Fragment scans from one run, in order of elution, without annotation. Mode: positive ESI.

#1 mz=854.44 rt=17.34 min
• 835.137 ... 65
• 826.122 ... 57
• 825.288 ... 78
• 763.252 ... 66
• 762.295 ... 543
• 761.265 ... 1000
• 759.153 ... 63
• 742.172 ... 102
• 741.105 ... 208
• 740.176 ... 215
• 718.300 ... 42
• 717.318 ... 55
• 698.273 ... 184
• 697.242 ... 258
• 696.260 ... 215
• 575.150 ... 106
• 560.047 ... 133
• 518.097 ... 53

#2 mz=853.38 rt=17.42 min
• 836.238 ... 59
• 835.194 ... 83
• 825.162 ... 90
• 762.253 ... 274
• 761.210 ... 1000
• 759.039 ... 61
• 741.069 ... 167
• 740.165 ... 558
• 733.470 ... 47
• 697.143 ... 224
• 696.175 ... 736
• 695.280 ... 44
• 678.163 ... 61
• 586.148 ... 72
• 585.458 ... 45
• 575.208 ... 59
• 560.144 ... 142
• 518.080 ... 121

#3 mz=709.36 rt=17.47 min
• 597.140 ... 156
• 596.037 ... 1000
• 553.202 ... 203
• 552.095 ... 974
• 518.989 ... 42
• 517.852 ... 44
• 406.921 ... 45

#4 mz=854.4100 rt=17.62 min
• 835.442 ... 67
• 825.292 ... 73
• 762.276 ... 476
• 761.259 ... 1000
• 742.169 ... 73
• 741.189 ... 155
• 740.179 ... 320
• 698.284 ... 71
• 697.279 ... 137
• 696.256 ... 352
• 678.330 ... 60
• 677.273 ... 46
• 586.190 ... 54
• 575.135 ... 71
• 561.148 ... 54
• 560.220 ... 149
• 518.107 ... 88
• 447.156 ... 53

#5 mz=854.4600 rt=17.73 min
• 836.186 ... 66
• 835.142 ... 60
• 825.304 ... 62
• 763.317 ... 55
• 762.275 ... 446
• 761.250 ... 1000
• 759.286 ... 53
• 742.228 ... 112
• 741.157 ... 177
• 740.120 ... 245
• 698.267 ... 112
• 697.184 ... 226
• 696.220 ... 210
• 678.256 ... 77
• 575.020 ... 58
• 560.126 ... 136

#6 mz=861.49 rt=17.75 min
• 834.374 ... 43
• 802.247 ... 84
• 779.308 ... 299
• 778.186 ... 246
• 775.927 ... 48
• 749.194 ... 366
• 748.189 ... 878
• 724.789 ... 42
• 705.082 ... 374
• 704.236 ... 1000
• 703.599 ... 48
• 666.068 ... 43
• 665.035 ... 41
• 519.241 ... 97
• 518.104 ... 217
• 476.365 ... 78

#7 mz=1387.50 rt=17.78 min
• 1329.462 ... 162
• 1296.388 ... 237
• 1295.260 ... 748
• 1275.144 ... 302
• 1257.098 ... 175
• 1231.169 ... 502
• 1230.191 ... 1000
• 1229.198 ... 130
• 1187.184 ... 166
• 1184.166 ... 264
• 1074.292 ... 272
• 1073.062 ... 244
• 1029.043 ... 125
• 917.988 ... 312
• 850.112 ... 276
• 718.407 ... 160
• 501.923 ... 126
• 461.881 ... 146

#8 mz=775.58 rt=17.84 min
• 660.022 ... 62
• 658.915 ... 150
• 519.265 ... 239
• 498.269 ... 165
• 497.172 ... 1000
• 474.773 ... 62

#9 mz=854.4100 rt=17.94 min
• 836.295 ... 48
• 835.267 ... 65
• 825.282 ... 48
• 762.254 ... 407
• 761.248 ... 1000
• 759.271 ... 86
• 742.117 ... 40
• 741.257 ... 107
• 740.197 ... 308
• 697.385 ... 84
• 696.275 ... 220
• 695.338 ... 62
• 677.315 ... 66
• 575.154 ... 97
• 560.173 ... 124
• 518.172 ... 66

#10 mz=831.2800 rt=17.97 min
• 813.289 ... 1000
• 803.005 ... 438
• 739.064 ... 134
• 725.144 ... 205
• 718.134 ... 145
• 707.299 ... 130
• 697.325 ... 145
• 695.776 ... 125
• 692.916 ... 193
• 682.937 ... 170
• 669.285 ... 125
• 616.446 ... 171
• 601.010 ... 201
• 576.892 ... 177
• 575.172 ... 191
• 562.791 ... 535
• 537.140 ... 154
• 535.034 ... 288

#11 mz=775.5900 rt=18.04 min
• 663.254 ... 179
• 662.214 ... 855
• 638.211 ... 78
• 619.235 ... 69
• 618.257 ... 330
• 586.186 ... 49
• 519.242 ... 217
• 498.289 ... 61
• 497.314 ... 1000

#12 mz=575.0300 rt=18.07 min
• 530.194 ... 50
• 515.889 ... 55
• 467.439 ... 177
• 466.417 ... 1000
• 465.516 ... 156
• 425.778 ... 84
• 375.792 ... 145
• 317.056 ... 80

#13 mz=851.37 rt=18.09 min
• 807.203 ... 46
• 771.926 ... 57
• 759.214 ... 583
• 739.192 ... 655
• 738.130 ... 1000
• 635.840 ... 55
• 625.484 ... 59
• 558.158 ... 55
• 515.995 ... 53
• 470.972 ... 44
• 445.011 ... 59

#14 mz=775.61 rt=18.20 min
• 757.199 ... 105
• 672.270 ... 64
• 663.052 ... 69
• 661.976 ... 337
• 658.882 ... 190
• 617.264 ... 90
• 536.584 ... 40
• 534.207 ... 42
• 497.209 ... 1000
• 443.951 ... 69
• 379.050 ... 91
• 313.207 ... 66

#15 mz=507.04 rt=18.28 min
• 415.801 ... 106
• 398.372 ... 1000
• 307.821 ... 112

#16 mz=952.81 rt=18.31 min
• 508.855 ... 1000
• 507.836 ... 436
• 506.846 ... 682
• 399.862 ... 120

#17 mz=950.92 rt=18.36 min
• 949.198 ... 983
• 904.621 ... 50
• 888.689 ... 90
• 865.128 ... 49
• 858.375 ... 120
• 857.637 ... 56
• 836.755 ... 148
• 819.318 ... 62
• 792.916 ... 51
• 671.101 ... 72
• 639.202 ... 54
• 617.132 ... 73
• 615.966 ... 219
• 570.828 ... 60
• 506.852 ... 1000
• 398.127 ... 45

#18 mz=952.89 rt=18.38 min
• 920.195 ... 81
• 894.764 ... 89
• 867.961 ... 90
• 860.369 ... 254
• 819.465 ... 93
• 794.302 ... 103
• 789.635 ... 98
• 695.012 ... 175
• 678.702 ... 77
• 672.869 ... 59
• 647.109 ... 128
• 589.320 ... 170
• 585.062 ... 117
• 570.912 ... 248
• 508.836 ... 704
• 507.692 ... 767
• 506.806 ... 1000
• 317.838 ... 110

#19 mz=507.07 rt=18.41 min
• 415.667 ... 98
• 399.343 ... 52
• 398.455 ... 1000
• 307.742 ... 105

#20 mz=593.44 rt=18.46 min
• 564.887 ... 45
• 534.241 ... 362
• 533.176 ... 1000

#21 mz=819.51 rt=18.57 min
• 801.279 ... 44
• 776.284 ... 126
• 775.338 ... 298
• 749.243 ... 572
• 748.247 ... 1000
• 705.346 ... 176
• 704.332 ... 406
• 443.003 ... 198
• 442.008 ... 81
• 440.961 ... 290
• 438.756 ... 53

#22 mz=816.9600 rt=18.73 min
• 799.052 ... 207
• 773.542 ... 83
• 772.226 ... 172
• 758.986 ... 262
• 746.248 ... 1000
• 743.466 ... 79
• 660.329 ... 86
• 614.988 ... 85
• 574.247 ... 189
• 472.464 ... 259
• 467.259 ... 238
• 383.385 ... 257

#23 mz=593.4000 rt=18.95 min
• 534.235 ... 182
• 533.201 ... 1000

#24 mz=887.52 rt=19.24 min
• 869.223 ... 511
• 828.519 ... 76
• 609.176 ... 606
• 608.129 ... 129
• 607.013 ... 128
• 593.054 ... 144
• 591.082 ... 1000
• 575.257 ... 117
• 533.063 ... 74
• 531.128 ... 292
• 492.153 ... 44

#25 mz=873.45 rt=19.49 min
• 845.692 ... 50
• 813.468 ... 44
• 599.963 ... 52
• 596.233 ... 139
• 595.158 ... 1000
• 594.072 ... 89
• 567.032 ... 45
• 535.142 ... 625
• 283.995 ... 201

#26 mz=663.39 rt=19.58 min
• 607.058 ... 1000
• 550.999 ... 826
• 494.981 ... 171

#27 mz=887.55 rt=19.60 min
• 869.128 ... 323
• 828.422 ... 97
• 610.055 ... 122
• 609.156 ... 1000
• 608.068 ... 69
• 593.736 ... 45
• 593.072 ... 175
• 592.141 ... 56
• 591.067 ... 938
• 533.086 ... 48
• 531.235 ... 247

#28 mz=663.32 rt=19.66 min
• 607.018 ... 1000
• 551.046 ... 609
• 495.046 ... 142

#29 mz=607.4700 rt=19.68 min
• 579.343 ... 78
• 575.125 ... 87
• 548.105 ... 124
• 547.129 ... 276
• 531.727 ... 55
• 530.797 ... 568
• 530.170 ... 76
• 498.868 ... 126
• 498.155 ... 953
• 406.955 ... 69
• 377.652 ... 652
• 374.922 ... 67
• 335.843 ... 165
• 299.902 ... 61
• 298.797 ... 364
• 252.736 ... 1000
• 211.888 ... 94
• 195.973 ... 467

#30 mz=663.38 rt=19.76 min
• 607.039 ... 1000
• 551.021 ... 680
• 494.894 ... 145

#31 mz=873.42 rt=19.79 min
• 596.119 ... 66
• 595.223 ... 1000
• 594.551 ... 213
• 535.152 ... 510

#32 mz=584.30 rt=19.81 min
• 567.126 ... 402
• 566.417 ... 361
• 565.121 ... 300
• 548.254 ... 180
• 504.965 ... 227
• 504.204 ... 750
• 491.519 ... 1000
• 437.840 ... 221
• 411.076 ... 180
• 392.063 ... 254
• 364.132 ... 253
• 363.048 ... 226
• 352.091 ... 219
• 325.092 ... 244
• 309.048 ... 192
• 300.883 ... 306
• 288.975 ... 234
• 223.077 ... 227

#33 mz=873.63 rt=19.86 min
• 596.155 ... 236
• 595.177 ... 1000
• 594.327 ... 108
• 536.160 ... 122
• 535.119 ... 374

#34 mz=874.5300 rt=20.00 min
• 596.157 ... 369
• 595.147 ... 1000
• 594.114 ... 40
• 536.161 ... 88
• 535.187 ... 293

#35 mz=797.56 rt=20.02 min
• 779.401 ... 159
• 753.436 ... 489
• 740.888 ... 152
• 727.275 ... 284
• 726.302 ... 1000
• 683.362 ... 171
• 682.218 ... 932
• 673.129 ... 343

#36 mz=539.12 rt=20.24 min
• 523.436 ... 78
• 496.057 ... 63
• 455.248 ... 79
• 446.222 ... 1000
• 445.176 ... 459
• 384.681 ... 370
• 380.162 ... 140
• 348.130 ... 208
• 334.022 ... 93
• 322.111 ... 94
• 308.751 ... 169
• 303.123 ... 66
• 299.808 ... 78
• 298.900 ... 167
• 255.110 ... 59
• 250.217 ... 86
• 235.817 ... 71
• 196.007 ... 229

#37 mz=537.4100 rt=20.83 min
• 521.182 ... 128
• 445.119 ... 196
• 444.137 ... 1000
• 399.061 ... 59
• 346.095 ... 51
• 326.095 ... 84

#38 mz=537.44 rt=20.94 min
• 522.209 ... 66
• 521.265 ... 129
• 445.108 ... 224
• 444.128 ... 1000
• 412.220 ... 48
• 399.200 ... 79
• 359.147 ... 52
• 325.998 ... 97

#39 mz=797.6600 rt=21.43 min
• 795.793 ... 134
• 592.247 ... 129
• 520.227 ... 102
• 519.107 ... 1000
• 497.182 ... 183
• 477.271 ... 194

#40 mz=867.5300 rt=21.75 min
• 594.069 ... 74
• 593.191 ... 1000
• 592.083 ... 69
• 543.258 ... 55
• 533.222 ... 297

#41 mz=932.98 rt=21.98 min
• 873.026 ... 67
• 841.414 ... 71
• 820.212 ... 105
• 776.367 ... 65
• 654.971 ... 490
• 654.078 ... 1000
• 623.031 ... 67
• 595.096 ... 53

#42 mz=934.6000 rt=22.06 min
• 873.967 ... 54
• 873.046 ... 83
• 697.287 ... 44
• 656.943 ... 227
• 655.985 ... 933
• 654.958 ... 1000
• 654.123 ... 336
• 596.027 ... 119
• 594.925 ... 356

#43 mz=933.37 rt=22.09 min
• 873.194 ... 143
• 768.498 ... 51
• 727.941 ... 65
• 656.128 ... 183
• 655.093 ... 781
• 654.139 ... 1000
• 652.568 ... 132
• 622.874 ... 55
• 595.038 ... 595
• 593.625 ... 60
• 578.997 ... 50

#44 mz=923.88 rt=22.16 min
• 922.260 ... 1000
• 888.532 ... 543
• 749.646 ... 196
• 644.353 ... 501
• 627.321 ... 344
• 558.789 ... 474
• 364.078 ... 293
• 343.189 ... 346

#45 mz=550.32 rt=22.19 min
• 535.224 ... 111
• 458.136 ... 1000
• 443.072 ... 106
• 357.323 ... 63
• 346.207 ... 46
• 334.977 ... 43
• 326.969 ... 58
• 321.231 ... 52
• 318.936 ... 80
• 267.078 ... 45
• 255.092 ... 92
• 240.885 ... 53
• 216.920 ... 41

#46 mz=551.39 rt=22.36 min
• 536.116 ... 89
• 535.002 ... 175
• 494.925 ... 44
• 494.124 ... 65
• 459.090 ... 484
• 458.110 ... 1000
• 443.151 ... 99
• 427.148 ... 48
• 413.138 ... 62
• 383.957 ... 46
• 373.817 ... 45
• 347.162 ... 46
• 345.058 ... 46
• 333.207 ... 86
• 319.149 ... 55
• 291.073 ... 51
• 267.163 ... 45
• 255.045 ... 156

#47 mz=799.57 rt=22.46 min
• 797.985 ... 90
• 628.870 ... 173
• 522.218 ... 171
• 521.101 ... 909
• 520.200 ... 53
• 519.079 ... 1000
• 491.702 ... 109

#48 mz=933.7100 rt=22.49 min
• 862.177 ... 106
• 842.165 ... 143
• 841.294 ... 999
• 828.423 ... 147
• 827.324 ... 298
• 821.050 ... 168
• 777.302 ... 212
• 776.198 ... 288
• 743.135 ... 254
• 677.206 ... 250
• 656.116 ... 131
• 654.951 ... 1000
• 654.238 ... 721
• 624.261 ... 93
• 595.059 ... 562
• 540.105 ... 149
• 517.969 ... 82
• 386.737 ... 126

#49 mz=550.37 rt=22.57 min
• 535.297 ... 46
• 469.926 ... 51
• 458.052 ... 1000
• 442.991 ... 105
• 402.042 ... 70
• 397.706 ... 55
• 394.900 ... 43
• 350.998 ... 43
• 342.968 ... 64
• 287.298 ... 49
• 281.101 ... 44
• 277.986 ... 44
• 266.912 ... 47
• 255.045 ... 123
• 172.071 ... 45

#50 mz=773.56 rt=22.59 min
• 517.261 ... 90
• 498.297 ... 63
• 497.158 ... 1000
• 312.973 ... 42

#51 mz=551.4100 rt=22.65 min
• 535.139 ... 159
• 496.410 ... 54
• 459.072 ... 398
• 457.997 ... 1000
• 457.208 ... 45
• 412.380 ... 75
• 397.019 ... 52
• 380.307 ... 55
• 359.184 ... 120
• 357.136 ... 54
• 348.345 ... 85
• 347.014 ... 43
• 341.084 ... 46
• 290.963 ... 135
• 287.000 ... 58
• 281.937 ... 55
• 223.857 ... 43
• 205.982 ... 54

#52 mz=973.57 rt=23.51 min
• 882.358 ... 372
• 881.292 ... 1000
• 867.416 ... 55
• 861.234 ... 194
• 860.325 ... 319
• 817.371 ... 170
• 816.283 ... 204
• 815.271 ... 135
• 677.278 ... 55
• 575.200 ... 48
• 560.177 ... 159
• 518.153 ... 41

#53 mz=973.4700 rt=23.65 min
• 882.316 ... 173
• 881.325 ... 1000
• 868.040 ... 68
• 867.201 ... 61
• 860.980 ... 149
• 817.244 ... 213
• 816.300 ... 201
• 784.191 ... 68
• 664.054 ... 50
• 576.016 ... 41
• 574.886 ... 138
• 561.072 ... 80
• 560.076 ... 132
• 400.873 ... 55

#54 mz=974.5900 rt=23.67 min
• 883.234 ... 772
• 882.230 ... 1000
• 881.097 ... 119
• 869.307 ... 142
• 862.414 ... 178
• 861.721 ... 167
• 860.738 ... 119
• 824.429 ... 105
• 818.345 ... 232
• 817.068 ... 231
• 799.448 ... 89
• 725.297 ... 81
• 678.084 ... 143
• 662.047 ... 87
• 587.984 ... 143
• 568.726 ... 93
• 560.968 ... 134
• 470.852 ... 89

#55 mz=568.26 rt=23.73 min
• 551.173 ... 131
• 536.248 ... 733
• 535.537 ... 183
• 475.974 ... 1000
• 444.030 ... 384
• 425.110 ... 97
• 369.172 ... 85
• 356.890 ... 84
• 331.936 ... 132
• 294.954 ... 123
• 263.116 ... 142
• 236.864 ... 70
• 221.044 ... 106
• 209.042 ... 126
• 187.861 ... 100
• 183.078 ... 85
• 177.100 ... 190
• 162.991 ... 114

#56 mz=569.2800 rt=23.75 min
• 550.476 ... 148
• 537.313 ... 240
• 536.328 ... 941
• 535.273 ... 298
• 483.850 ... 212
• 477.123 ... 334
• 475.917 ... 1000
• 461.770 ... 159
• 449.231 ... 225
• 444.077 ... 421
• 443.221 ... 130
• 403.127 ... 148
• 386.844 ... 224
• 324.085 ... 273
• 296.033 ... 138
• 295.092 ... 194
• 242.837 ... 222
• 177.013 ... 286

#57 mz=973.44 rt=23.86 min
• 882.198 ... 344
• 881.346 ... 1000
• 867.083 ... 77
• 860.170 ... 240
• 817.174 ... 251
• 816.389 ... 170
• 814.739 ... 99
• 799.406 ... 88
• 784.541 ... 183
• 769.333 ... 126
• 745.196 ... 107
• 718.049 ... 73
• 677.081 ... 74
• 627.532 ... 95
• 625.237 ... 93
• 575.094 ... 179
• 559.920 ... 126
• 462.812 ... 142

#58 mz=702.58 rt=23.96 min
• 634.323 ... 265
• 566.491 ... 1000
• 498.371 ... 356

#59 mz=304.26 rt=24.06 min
• 213.084 ... 76
• 212.060 ... 1000
• 91.062 ... 164

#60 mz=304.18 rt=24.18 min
• 212.097 ... 1000
• 91.114 ... 252

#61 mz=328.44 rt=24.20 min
• 326.931 ... 762
• 318.701 ... 278
• 304.250 ... 121
• 286.725 ... 1000
• 274.066 ... 358
• 212.091 ... 465

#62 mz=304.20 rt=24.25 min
• 212.108 ... 1000
• 91.059 ... 120

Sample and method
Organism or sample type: Microcystis aeruginosa
Mass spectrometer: LCQ Classic
Title: Microcystis aeruginosa
